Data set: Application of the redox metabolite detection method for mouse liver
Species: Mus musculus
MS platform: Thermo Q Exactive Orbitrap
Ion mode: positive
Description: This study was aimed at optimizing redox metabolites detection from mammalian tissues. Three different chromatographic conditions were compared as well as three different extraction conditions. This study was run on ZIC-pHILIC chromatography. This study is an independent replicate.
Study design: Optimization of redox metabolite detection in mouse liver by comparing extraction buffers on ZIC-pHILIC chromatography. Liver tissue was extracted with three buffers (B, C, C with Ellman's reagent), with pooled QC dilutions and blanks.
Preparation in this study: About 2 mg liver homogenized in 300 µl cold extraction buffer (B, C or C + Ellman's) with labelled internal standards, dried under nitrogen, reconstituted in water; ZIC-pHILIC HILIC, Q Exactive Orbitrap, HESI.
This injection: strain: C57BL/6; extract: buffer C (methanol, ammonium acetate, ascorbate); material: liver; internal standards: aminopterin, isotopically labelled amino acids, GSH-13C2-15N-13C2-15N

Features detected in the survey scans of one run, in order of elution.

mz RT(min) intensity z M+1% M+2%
138.103 7.26 3.7e4 - - -
170.118 7.26 3.6e4 - - -
452.394 7.26 2.9e4 - - -
362.211 7.28 3.9e4 - - -
166.108 7.28 2.8e4 - - -
354.285 7.28 2.6e4 - - -
208.045 7.31 1.2e5 - - -
192.123 7.31 1.2e5 - - -
156.102 7.31 4.0e4 - - -
158.100 7.31 2.7e4 - - -
230.027 7.33 1.9e5 - - -
257.124 7.33 1.9e5 - - -
225.072 7.33 1.7e5 - - -
190.035 7.33 1.6e5 - - -
141.139 7.33 6.7e4 - - -
364.117 7.33 4.5e4 - - -
263.076 7.33 4.0e4 - - -
155.154 7.33 3.7e4 - - -
154.086 7.33 2.8e4 - - -
141.066 7.33 2.5e4 - - -
262.091 7.36 2.4e5 - - -
242.125 7.36 2.3e5 - - -
218.139 7.36 1.7e5 - - -
310.113 7.36 1.6e5 - - -
241.117 7.36 1.2e5 - - -
476.395 7.36 1.2e5 1 30 -
116.067 7.36 1.2e5 - - -
74.098 7.36 8.5e4 - - -
253.103 7.36 6.0e4 - - -
144.029 7.36 4.7e4 - - -
577.414 7.36 4.0e4 - - -
116.065 7.36 3.9e4 - - -
200.027 7.36 3.8e4 - - -
176.128 7.36 3.3e4 - - -
170.129 7.36 3.2e4 - - -
140.126 7.36 3.0e4 - - -
81.045 7.36 2.4e4 - - -
284.331 7.36 2.4e4 - - -
264.107 7.38 1.3e5 - - -
116.066 7.38 1.2e5 - - -
126.103 7.38 9.4e4 - - -
160.035 7.38 6.3e4 - - -
251.047 7.38 5.7e4 - - -
167.129 7.38 5.1e4 - - -
252.009 7.38 4.0e4 - - -
206.045 7.38 3.8e4 - - -
71.069 7.38 3.7e4 - - -
116.076 7.41 6.7e4 - - -
588.110 7.41 6.0e4 - - -
206.102 7.41 6.0e4 - - -
248.027 7.41 4.6e4 - - -
278.065 7.41 4.5e4 - - -
116.104 7.41 4.0e4 - - -
142.086 7.41 3.1e4 - - -
139.018 7.43 1.2e5 - - -
276.126 7.43 8.3e4 - - -
314.181 7.43 7.8e4 - - -
435.300 7.43 6.9e4 - - -
168.150 7.43 2.3e4 - - -
147.044 7.46 2.1e5 - - -
90.055 7.46 1.8e5 - - -
183.149 7.46 1.6e5 - - -
400.146 7.46 1.4e5 - - -
116.075 7.46 1.2e5 - - -
159.065 7.46 9.5e4 - - -
117.068 7.46 7.3e4 - - -
121.081 7.46 6.5e4 - - -
75.076 7.46 4.9e4 - - -
116.037 7.46 3.4e4 - - -
194.067 7.46 2.4e4 - - -
119.049 7.48 1.9e5 - - -
323.039 7.48 1.8e5 - - -
115.123 7.48 1.2e5 - - -
226.045 7.48 1.2e5 - - -
174.085 7.48 8.9e4 - - -
250.051 7.48 8.2e4 - - -
152.071 7.48 7.6e4 - - -
273.108 7.48 6.2e4 - - -
440.139 7.48 4.5e4 - - -
115.075 7.48 4.5e4 - - -
226.098 7.48 3.2e4 - - -
166.108 7.48 3.1e4 - - -
247.227 7.48 3.0e4 - - -
203.139 7.48 2.8e4 - - -
128.118 7.48 2.8e4 - - -
759.220 7.48 2.5e4 - - -
211.105 7.51 9.4e4 - - -
121.065 7.51 4.5e4 - - -
241.099 7.51 3.8e4 - - -
198.113 7.51 3.6e4 - - -
279.031 7.51 3.3e4 - - -
182.073 7.51 3.2e4 - - -
355.284 7.51 3.2e4 - - -
139.075 7.51 3.0e4 - - -
127.076 7.51 2.9e4 - - -
139.098 7.51 2.8e4 - - -
237.967 7.51 2.6e4 - - -
175.058 7.53 1.6e5 - - -
329.047 7.53 1.2e5 - - -
197.975 7.53 9.8e4 - - -
